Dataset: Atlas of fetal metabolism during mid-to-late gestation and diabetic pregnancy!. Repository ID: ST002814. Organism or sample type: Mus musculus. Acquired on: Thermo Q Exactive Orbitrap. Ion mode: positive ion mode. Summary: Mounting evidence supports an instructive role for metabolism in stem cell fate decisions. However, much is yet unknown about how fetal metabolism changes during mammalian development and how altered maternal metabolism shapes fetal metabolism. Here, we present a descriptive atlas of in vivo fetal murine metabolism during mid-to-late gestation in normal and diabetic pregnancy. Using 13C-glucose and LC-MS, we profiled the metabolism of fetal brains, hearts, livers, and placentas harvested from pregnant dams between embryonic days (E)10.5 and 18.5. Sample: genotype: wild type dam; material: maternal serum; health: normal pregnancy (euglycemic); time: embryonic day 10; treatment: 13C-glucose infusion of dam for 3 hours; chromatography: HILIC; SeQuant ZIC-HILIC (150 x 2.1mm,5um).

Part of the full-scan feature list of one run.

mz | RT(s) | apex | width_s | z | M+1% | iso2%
660.6797 | 1025 | 3.4e5 | 17 | 1 | 18 | 48
462.7660 | 1025 | 3.0e5 | 13 | - | - | -
560.7240 | 1025 | 3.0e5 | 13 | 1 | 13 | 44
176.8503 | 1025 | 2.7e5 | 13 | - | - | -
722.6799 | 1025 | 2.1e5 | 13 | - | - | -
524.7665 | 1025 | 2.1e5 | 13 | - | - | -
424.8102 | 1025 | 2.0e5 | 13 | - | - | -
176.9364 | 1025 | 1.9e5 | 17 | - | - | -
160.8775 | 1025 | 1.8e5 | 16 | - | - | -
176.8139 | 1025 | 1.7e5 | 20 | - | - | -
400.7661 | 1025 | 1.7e5 | 13 | - | - | -
744.6615 | 1025 | 1.6e5 | 13 | - | - | -
94.9193 | 1025 | 1.3e5 | 23 | - | - | -
724.6781 | 1025 | 1.2e5 | 13 | - | - | -
160.8938 | 1025 | 1.1e5 | 16 | - | - | -
94.9058 | 1025 | 1.1e5 | 23 | - | - | -
420.7497 | 1025 | 1.1e5 | 17 | - | - | -
356.7761 | 1025 | 1.0e5 | 17 | - | - | -
94.9541 | 1025 | 9.6e4 | 20 | - | - | -
176.8424 | 1025 | 9.0e4 | 10 | - | - | -
844.6168 | 1025 | 8.9e4 | 10 | - | - | -
598.6794 | 1025 | 8.7e4 | 13 | - | - | -
860.5913 | 1025 | 8.7e4 | 13 | - | - | -
498.7240 | 1025 | 8.7e4 | 13 | - | - | -
302.8082 | 1025 | 7.6e4 | 13 | - | - | -
176.8850 | 1025 | 7.2e4 | 16 | - | - | -
746.6602 | 1025 | 7.2e4 | 13 | - | - | -
436.7235 | 1025 | 6.8e4 | 13 | - | - | -
698.6342 | 1025 | 6.6e4 | 13 | - | - | -
798.5913 | 1025 | 6.5e4 | 13 | - | - | -
862.5899 | 1025 | 6.1e4 | 13 | - | - | -
944.5712 | 1025 | 5.7e4 | 10 | - | - | -
846.6155 | 1025 | 5.3e4 | 10 | - | - | -
364.8081 | 1025 | 5.2e4 | 13 | - | - | -
220.8632 | 1025 | 5.0e4 | 13 | - | - | -
600.6774 | 1025 | 5.0e4 | 10 | - | - | -
178.8643 | 1025 | 4.6e4 | 10 | - | - | -
784.6146 | 1025 | 4.2e4 | 10 | - | - | -
800.5878 | 1025 | 4.1e4 | 13 | - | - | -
664.6776 | 1025 | 4.0e4 | 16 | - | - | -
882.5709 | 1025 | 3.6e4 | 10 | - | - | -
946.5701 | 1025 | 3.5e4 | 16 | - | - | -
178.9353 | 1025 | 3.4e4 | 13 | - | - | -
726.6786 | 1025 | 3.0e4 | 20 | - | - | -
684.6916 | 1025 | 2.9e4 | 13 | - | - | -
160.9139 | 1025 | 2.9e4 | 13 | - | - | -
138.9006 | 1025 | 2.6e4 | 16 | - | - | -
370.7522 | 1029 | 2.8e5 | 16 | - | - | -
738.6535 | 1029 | 2.4e5 | 16 | - | - | -
576.6979 | 1029 | 2.4e5 | 13 | - | - | -
676.6536 | 1029 | 2.3e5 | 16 | - | - | -
416.7400 | 1029 | 1.8e5 | 13 | - | - | -
760.6354 | 1029 | 1.6e5 | 13 | 1 | 23 | 61
678.6518 | 1029 | 1.5e5 | 16 | - | - | -
740.6519 | 1029 | 1.5e5 | 13 | - | - | -
280.8265 | 1029 | 1.3e5 | 20 | - | - | -
838.6098 | 1029 | 1.2e5 | 16 | - | - | -
578.6963 | 1029 | 1.2e5 | 16 | - | - | -
822.6361 | 1029 | 1.1e5 | 13 | - | - | -
380.7819 | 1029 | 1.1e5 | 16 | - | - | -
372.7504 | 1029 | 1.0e5 | 16 | - | - | -
642.6954 | 1029 | 1.0e5 | 13 | - | - | -
318.7819 | 1029 | 1.0e5 | 13 | - | - | -
776.6097 | 1029 | 9.8e4 | 13 | - | - | -
778.6079 | 1029 | 8.6e4 | 13 | - | - | -
840.6082 | 1029 | 8.1e4 | 13 | - | - | -
876.5658 | 1029 | 7.4e4 | 13 | - | - | -
542.7391 | 1029 | 7.0e4 | 13 | - | - | -
824.6339 | 1029 | 6.9e4 | 13 | - | - | -
98.9260 | 1029 | 6.8e4 | 16 | - | - | -
514.6977 | 1029 | 6.7e4 | 13 | - | - | -
342.8258 | 1029 | 6.6e4 | 16 | - | - | -
236.8370 | 1029 | 6.4e4 | 16 | - | - | -
442.7823 | 1029 | 6.3e4 | 13 | - | - | -
178.8457 | 1029 | 6.0e4 | 16 | - | - | -
277.0935 | 1029 | 6.0e4 | 40 | - | - | -
480.7381 | 1029 | 5.8e4 | 16 | - | - | -
878.5628 | 1029 | 5.5e4 | 13 | - | - | -
742.6534 | 1029 | 5.0e4 | 13 | - | - | -
614.6534 | 1029 | 4.7e4 | 13 | - | - | -
938.5660 | 1029 | 4.6e4 | 10 | - | - | -
81.9881 | 1029 | 4.4e4 | 20 | - | - | -
178.8654 | 1029 | 4.2e4 | 13 | - | - | -
680.6513 | 1029 | 4.0e4 | 13 | - | - | -
962.5459 | 1029 | 3.9e4 | 10 | - | - | -
232.0394 | 1029 | 3.7e4 | 27 | - | - | -
898.5460 | 1029 | 3.5e4 | 10 | - | - | -
70.9660 | 1029 | 3.3e4 | 10 | - | - | -
198.8978 | 1029 | 3.1e4 | 17 | - | - | -
650.6880 | 1029 | 3.1e4 | 13 | - | - | -
700.6656 | 1029 | 3.1e4 | 10 | - | - | -
516.6962 | 1029 | 2.9e4 | 13 | - | - | -
616.6512 | 1029 | 2.9e4 | 13 | - | - | -
336.8091 | 1029 | 2.8e4 | 17 | - | - | -
940.5620 | 1029 | 2.8e4 | 13 | - | - | -
421.1714 | 1029 | 2.7e4 | 17 | - | - | -
976.5190 | 1029 | 2.7e4 | 16 | - | - | -
880.5633 | 1029 | 2.7e4 | 13 | - | - | -
691.6789 | 1029 | 2.0e4 | 17 | - | - | -
176.8119 | 1032 | 2.6e5 | 13 | - | - | -
176.9387 | 1032 | 1.4e5 | 14 | - | - | -
94.9051 | 1032 | 1.4e5 | 13 | - | - | -
288.0055 | 1032 | 9.5e4 | 30 | - | - | -
243.9795 | 1032 | 8.0e4 | 30 | - | - | -
143.9263 | 1032 | 7.0e4 | 20 | - | - | -
176.8894 | 1032 | 6.9e4 | 20 | - | - | -
94.9550 | 1032 | 6.8e4 | 17 | - | - | -
176.9080 | 1032 | 6.6e4 | 23 | - | - | -
178.8983 | 1032 | 6.3e4 | 16 | - | - | -
178.8091 | 1032 | 5.9e4 | 16 | - | - | -
254.8641 | 1032 | 4.1e4 | 23 | - | - | -
199.8925 | 1032 | 4.0e4 | 17 | - | - | -
714.6091 | 1032 | 3.6e4 | 13 | - | - | -
160.9565 | 1032 | 3.4e4 | 14 | - | - | -
138.8756 | 1032 | 2.9e4 | 13 | - | - | -
96.9339 | 1032 | 2.2e4 | 13 | - | - | -
89.0688 | 1036 | 5.9e4 | 24 | - | - | -
198.9219 | 1036 | 5.0e4 | 34 | - | - | -
172.9189 | 1036 | 4.8e4 | 31 | - | - | -
104.0085 | 1039 | 1.6e4 | 17 | - | - | -
106.0863 | 1042 | 1.0e4 | 322 | - | - | -
146.9798 | 1042 | 7.3e3 | 208 | - | - | -
566.7314 | 1049 | 7.9e3 | 18 | - | - | -
712.7136 | 1053 | 6.2e3 | 14 | - | - | -
242.8837 | 1053 | 6.2e3 | 14 | - | - | -
95.0606 | 1053 | 5.2e3 | 322 | - | - | -
238.8902 | 1056 | 2.1e4 | 25 | - | - | -
372.8282 | 1056 | 1.4e4 | 29 | - | - | -
320.8353 | 1056 | 1.3e4 | 22 | - | - | -
226.9098 | 1056 | 6.4e3 | 18 | - | - | -
218.1021 | 1056 | 6.4e3 | 25 | - | - | -
592.7743 | 1056 | 5.9e3 | 14 | - | - | -
512.8025 | 1056 | 5.8e3 | 18 | - | - | -
368.8179 | 1056 | 5.5e3 | 14 | - | - | -
308.8548 | 1056 | 5.4e3 | 18 | - | - | -
212.9110 | 1056 | 5.1e3 | 14 | - | - | -
212.1263 | 1060 | 2.6e4 | 35 | - | - | -
208.9380 | 1060 | 2.2e4 | 25 | - | - | -
574.8021 | 1060 | 1.5e4 | 25 | - | - | -
612.7580 | 1060 | 1.1e4 | 22 | - | - | -
316.8671 | 1060 | 8.1e3 | 25 | - | - | -
516.8412 | 1060 | 7.3e3 | 18 | - | - | -
450.8024 | 1060 | 7.3e3 | 18 | - | - | -
490.8201 | 1060 | 7.1e3 | 14 | - | - | -
596.7840 | 1060 | 7.0e3 | 14 | - | - | -
268.9012 | 1060 | 6.6e3 | 36 | - | - | -
282.8795 | 1060 | 6.1e3 | 14 | - | - | -
434.8286 | 1060 | 5.8e3 | 25 | - | - | -
398.8143 | 1060 | 5.3e3 | 18 | - | - | -
330.8617 | 1060 | 4.7e3 | 15 | - | - | -
372.8610 | 1060 | 4.5e3 | 18 | - | - | -
266.8645 | 1063 | 7.9e4 | 32 | - | - | -
328.8644 | 1063 | 3.7e4 | 29 | - | - | -
350.8463 | 1063 | 2.2e4 | 32 | - | - | -
112.9798 | 1063 | 2.0e4 | 32 | - | - | -
196.8772 | 1063 | 1.4e4 | 32 | - | - | -
412.8464 | 1063 | 1.3e4 | 29 | - | - | -
394.8444 | 1063 | 1.3e4 | 51 | - | - | -
152.9718 | 1063 | 1.2e4 | 32 | - | - | -
200.9348 | 1063 | 1.0e4 | 32 | - | - | -
558.8284 | 1063 | 8.8e3 | 25 | - | - | -
278.9111 | 1063 | 8.7e3 | 79 | - | - | -
356.8544 | 1063 | 8.3e3 | 32 | - | - | -
390.8641 | 1063 | 7.7e3 | 29 | - | - | -
192.9643 | 1063 | 7.7e3 | 25 | - | - | -
304.8613 | 1063 | 7.3e3 | 21 | - | - | -
244.9241 | 1063 | 6.8e3 | 40 | - | - | -
144.9461 | 1063 | 6.0e3 | 36 | - | - | -
338.8493 | 1063 | 5.6e3 | 15 | - | - | -
218.8590 | 1063 | 5.5e3 | 22 | - | - | -
236.8695 | 1063 | 4.8e3 | 18 | - | - | -
160.9542 | 1063 | 4.8e3 | 22 | - | - | -
456.8091 | 1063 | 4.7e3 | 21 | - | - | -
476.7924 | 1063 | 4.6e3 | 25 | - | - | -
119.0854 | 1063 | 3.5e3 | 32 | - | - | -
184.9194 | 1067 | 1.9e5 | 47 | - | - | -
156.9450 | 1067 | 2.9e4 | 47 | - | - | -
222.9165 | 1067 | 2.3e4 | 40 | - | - | -
290.8829 | 1067 | 2.0e4 | 50 | - | - | -
234.9219 | 1067 | 1.3e4 | 51 | - | - | -
290.9087 | 1067 | 1.2e4 | 54 | - | - | -
274.9091 | 1067 | 1.1e4 | 79 | - | - | -
500.8673 | 1067 | 9.6e3 | 36 | - | - | -
266.9059 | 1067 | 9.4e3 | 43 | - | - | -
235.9559 | 1067 | 8.3e3 | 105 | - | - | -
300.8936 | 1067 | 7.7e3 | 58 | - | - | -
212.9400 | 1067 | 6.7e3 | 69 | - | - | -
182.9484 | 1067 | 5.7e3 | 54 | - | - | -
382.8404 | 1067 | 5.5e3 | 36 | - | - | -
542.8540 | 1067 | 5.5e3 | 36 | - | - | -
258.8513 | 1067 | 5.5e3 | 25 | - | - | -
344.8822 | 1067 | 5.5e3 | 29 | - | - | -
418.8546 | 1067 | 5.4e3 | 25 | - | - | -
236.1115 | 1067 | 3.8e3 | 104 | - | - | -
340.8806 | 1067 | 3.8e3 | 18 | - | - | -
250.8906 | 1071 | 5.4e4 | 47 | - | - | -
312.8905 | 1071 | 2.8e4 | 51 | - | - | -
334.8724 | 1071 | 1.8e4 | 47 | - | - | -
272.0317 | 1071 | 1.8e4 | 68 | - | - | -
396.8725 | 1071 | 1.2e4 | 43 | - | - | -
